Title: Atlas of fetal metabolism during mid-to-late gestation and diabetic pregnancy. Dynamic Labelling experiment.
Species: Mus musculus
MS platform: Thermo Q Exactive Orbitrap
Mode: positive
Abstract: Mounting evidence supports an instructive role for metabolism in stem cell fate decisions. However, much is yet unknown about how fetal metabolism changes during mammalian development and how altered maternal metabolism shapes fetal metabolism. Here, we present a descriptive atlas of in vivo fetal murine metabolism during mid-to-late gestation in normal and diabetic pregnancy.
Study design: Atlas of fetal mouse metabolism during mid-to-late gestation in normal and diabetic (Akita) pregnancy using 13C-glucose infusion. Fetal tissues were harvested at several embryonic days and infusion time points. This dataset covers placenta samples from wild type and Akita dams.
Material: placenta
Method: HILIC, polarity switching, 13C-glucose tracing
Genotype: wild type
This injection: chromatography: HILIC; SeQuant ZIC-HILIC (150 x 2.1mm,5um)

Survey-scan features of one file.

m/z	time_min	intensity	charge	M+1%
438.008	27.29	2.7e3	-	-
175.119	27.29	2.1e3	-	-
112.127	27.35	5.4e3	-	-
259.168	27.35	3.0e3	-	-
482.404	27.35	2.8e3	-	-
112.095	27.35	2.8e3	-	-
98.072	27.35	2.6e3	-	-
120.081	27.35	2.5e3	-	-
100.076	27.41	4.3e4	-	-
112.108	27.41	4.0e4	-	-
287.221	27.41	2.6e3	-	-
275.257	27.41	2.3e3	-	-
212.111	27.46	3.6e3	-	-
680.477	27.46	3.4e3	-	-
249.184	27.46	3.3e3	-	-
158.190	27.46	2.6e3	-	-
112.109	27.52	3.0e4	-	-
230.247	27.52	3.0e3	-	-
188.128	27.52	2.8e3	-	-
90.092	27.57	5.4e4	-	-
95.061	27.57	5.0e4	-	-
128.953	27.57	4.0e4	-	-
197.117	27.57	2.6e3	-	-
97.076	27.63	3.6e3	-	-
130.163	27.68	8.2e3	-	-
422.183	27.68	2.7e3	-	-
260.906	27.74	3.0e3	-	-
176.092	27.74	2.1e3	-	-
95.086	27.85	9.8e4	-	-
